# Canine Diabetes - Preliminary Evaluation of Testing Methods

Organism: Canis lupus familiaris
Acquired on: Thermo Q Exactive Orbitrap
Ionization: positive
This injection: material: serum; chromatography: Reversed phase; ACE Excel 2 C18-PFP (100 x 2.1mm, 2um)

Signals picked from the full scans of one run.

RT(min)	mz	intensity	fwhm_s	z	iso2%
9.05	329.156	3.4e5	3	1	-
9.05	83.517	2.5e5	3	-	-
9.05	345.226	3.3e5	2	1	-
9.05	380.264	1.8e5	2	1	-
9.06	133.088	7.8e5	3	1	-
9.06	134.096	6.4e5	2	1	-
9.06	130.065	4.9e5	3	-	-
9.06	185.023	4.1e5	163	-	-
9.06	79.018	3.8e5	2	-	-
9.07	139.018	7.8e5	227	-	-
9.07	202.122	7.3e5	3	1	-
9.07	95.044	2.3e5	7	-	-
9.07	226.107	3.6e5	2	1	-
9.08	70.012	1.0e6	57	-	-
9.08	102.532	6.7e5	293	-	-
9.08	82.022	6.0e5	4	-	-
9.08	186.018	1.8e5	102	-	-
9.09	111.537	5.3e5	219	-	-
9.09	82.537	3.8e5	4	-	-
9.09	102.006	3.0e5	8	-	-
9.09	79.018	3.0e5	1	-	-
9.09	363.237	1.9e5	2	1	-
9.10	90.507	2.3e5	13	-	-
9.11	83.517	2.0e5	2	-	-
9.12	79.018	2.8e5	2	-	-
9.12	187.086	2.5e5	2	1	-
9.13	82.022	5.9e5	1	-	-
9.14	89.507	1.4e6	2	-	-
9.14	329.156	2.6e5	2	1	-
9.15	233.091	4.3e5	2	1	-
9.15	99.014	2.6e5	11	-	-
9.15	83.517	2.2e5	1	-	-
9.16	182.081	1.9e5	2	1	-
9.16	82.537	4.0e5	3	-	-
9.16	83.517	2.3e5	2	-	-
9.17	79.018	3.1e5	3	-	-
9.17	221.128	2.8e5	2	-	-
9.17	177.127	2.4e5	3	1	-
9.17	208.130	2.4e5	12	-	-
9.18	89.507	1.4e6	2	-	-
9.18	82.022	6.5e5	6	-	-
9.19	195.138	3.0e5	2	1	-
9.20	184.057	2.7e5	2	2	-
9.20	167.070	1.9e5	2	-	-
9.20	79.018	3.0e5	4	-	-
9.20	202.143	2.0e5	2	1	-
9.22	89.507	1.2e6	3	-	-
9.22	189.112	4.1e5	2	1	-
9.22	175.573	3.8e5	2	2	-
9.22	83.517	2.2e5	2	-	-
9.23	171.101	6.8e5	2	1	-
9.23	186.149	2.1e5	11	-	-
9.23	188.061	6.6e5	2	2	-
9.23	82.537	3.7e5	4	-	-
9.23	152.036	2.6e5	2	-	-
9.24	143.031	2.1e5	2	-	-
9.24	242.048	5.8e5	4	-	-
9.24	83.517	2.0e5	1	-	-
9.25	89.507	1.3e6	1	-	-
9.25	82.022	5.3e5	1	-	-
9.25	321.021	1.9e5	4	1	-
9.25	83.517	2.3e5	7	-	-
9.26	90.507	2.3e5	1	-	-
9.27	82.537	3.4e5	1	-	-
9.27	90.507	2.3e5	2	-	-
9.27	82.022	6.2e5	2	-	-
9.27	79.018	2.7e5	1	-	-
9.28	99.014	2.4e5	3	-	-
9.29	148.075	3.3e5	2	1	-
9.29	279.120	3.0e5	4	1	-
9.29	82.537	3.4e5	1	-	-
9.30	82.022	6.1e5	2	-	-
9.30	82.537	3.6e5	1	-	-
9.31	102.006	3.1e5	17	-	-
9.31	79.018	2.8e5	2	-	-
9.32	183.078	1.1e6	2	1	-
9.33	79.018	2.9e5	1	-	-
9.33	95.044	2.7e5	6	-	-
9.33	82.022	5.7e5	1	-	-
9.34	82.537	3.7e5	3	-	-
9.34	131.107	4.9e5	7	1	-
9.34	236.185	2.2e5	3	1	-
9.35	101.060	1.3e6	3	-	-
9.35	208.154	8.7e5	3	1	-
9.35	156.067	2.3e5	3	2	-
9.35	178.090	1.9e5	2	-	-
9.35	170.553	8.1e5	2	2	-
9.35	73.065	2.0e5	4	-	-
9.35	79.018	2.8e5	1	-	-
9.35	130.050	2.1e5	2	-	-
9.36	220.136	4.3e5	2	1	-
9.36	89.507	1.3e6	1	-	-
9.37	90.507	2.6e5	5	-	-
9.38	89.507	1.3e6	1	-	-
9.38	79.018	2.9e5	2	-	-
9.39	82.537	3.9e5	2	-	-
9.39	95.044	2.9e5	1	-	-
9.39	90.507	2.5e5	1	-	-
9.39	251.161	2.2e5	2	1	-
9.40	79.018	2.9e5	2	-	-
9.41	95.044	2.3e5	3	-	-
9.41	83.517	2.3e5	2	-	-
9.41	362.047	2.2e5	5	1	-
9.42	82.537	3.3e5	3	-	-
9.43	516.298	4.8e5	2	1	9
9.43	321.021	4.1e5	5	1	-
9.43	322.179	2.0e5	2	1	-
9.44	79.018	2.5e5	1	-	-
9.44	267.120	2.5e5	2	1	-
9.45	89.507	1.3e6	3	-	-
9.45	90.507	2.6e5	4	-	-
9.45	216.159	4.1e5	2	1	-
9.45	198.148	2.5e5	2	1	-
9.45	109.042	2.4e5	101	-	-
9.46	99.014	2.8e5	16	-	-
9.46	79.018	2.4e5	1	-	-
9.46	345.226	3.4e5	2	1	-
9.47	82.537	3.5e5	2	-	-
9.47	82.022	5.6e5	3	-	-
9.47	102.007	3.4e5	5	-	-
9.47	212.604	2.0e5	4	-	-
9.48	239.125	3.0e5	4	1	-
9.48	79.018	2.8e5	2	-	-
9.49	82.537	3.6e5	2	-	-
9.50	327.216	2.6e5	3	1	-
9.50	79.018	2.5e5	2	-	-
9.52	95.044	2.9e5	5	-	-
9.54	218.211	3.6e5	2	1	-
9.54	498.288	2.5e5	2	1	-
9.55	89.507	1.4e6	2	-	-
9.55	194.081	7.0e5	2	1	-
9.55	82.537	3.5e5	3	-	-
9.55	516.298	3.1e5	2	1	10
9.55	82.022	6.1e5	5	-	-
9.55	95.044	3.1e5	8	-	-
9.56	273.138	2.8e5	3	1	-
9.56	90.507	3.0e5	5	-	-
9.56	79.018	2.6e5	3	-	-
9.57	89.507	1.4e6	1	-	-
9.58	90.507	2.7e5	1	-	-
9.58	82.537	3.6e5	1	-	-
9.59	214.086	3.5e5	2	1	-
9.59	514.283	2.2e5	2	-	-
9.60	196.096	2.8e5	2	1	-
9.60	150.091	2.4e5	2	1	-
9.60	82.537	3.7e5	1	-	-
9.61	79.018	2.7e5	3	-	-
9.61	90.507	2.7e5	2	-	-
9.61	89.507	1.4e6	2	-	-
9.61	83.517	2.2e5	6	-	-
9.62	90.507	2.8e5	1	-	-
9.63	82.537	3.1e5	1	-	-
9.63	90.507	2.7e5	1	-	-
9.63	345.226	1.9e5	2	1	-
9.64	109.042	2.5e5	30	-	-
9.64	79.018	2.5e5	2	-	-
9.66	102.008	2.9e5	2	-	-
9.66	82.022	6.2e5	3	-	-
9.66	286.201	3.5e5	2	1	-
9.66	79.018	2.4e5	1	-	-
9.66	90.507	3.0e5	2	-	-
9.66	83.517	2.5e5	1	-	-
9.67	82.537	3.6e5	6	-	-
9.68	79.018	2.3e5	1	-	-
9.69	82.022	6.5e5	1	-	-
9.69	295.151	3.3e5	2	1	-
9.69	374.253	3.1e5	2	1	-
9.69	102.006	3.0e5	4	-	-
9.69	255.156	2.3e5	4	-	-
9.69	90.507	3.0e5	2	-	-
9.70	233.174	3.1e5	4	1	-
9.72	147.062	3.3e5	14	-	-
9.72	82.022	6.3e5	2	-	-
9.72	146.060	5.9e5	2	-	-
9.72	95.044	2.7e5	5	-	-
9.72	83.517	2.5e5	3	-	-
9.73	272.131	2.1e5	2	1	-
9.75	89.507	1.4e6	2	-	-
9.75	82.022	6.1e5	1	-	-
9.76	233.078	1.2e6	2	1	-
9.76	135.080	2.4e5	2	-	-
9.76	211.096	1.8e5	2	1	-
9.76	141.127	1.7e5	11	-	-
9.76	99.014	2.7e5	13	-	-
9.76	149.059	2.0e5	2	-	-
9.79	82.022	6.4e5	3	-	-
9.79	102.061	3.3e5	57	-	-
9.80	83.517	2.5e5	5	-	-
9.81	295.151	2.0e5	2	1	-
9.82	82.022	6.3e5	3	-	-
9.83	83.517	2.4e5	1	-	-
9.83	331.226	1.8e5	2	1	-
9.83	104.532	1.8e5	123	-	-
9.85	79.018	2.4e5	3	-	-
9.85	162.067	3.2e5	2	2	-
9.85	82.537	3.7e5	2	-	-
9.85	148.539	1.8e5	2	-	-
9.86	130.065	5.2e5	2	1	6
9.86	82.022	6.1e5	2	-	-
9.86	90.507	3.7e5	10	-	-
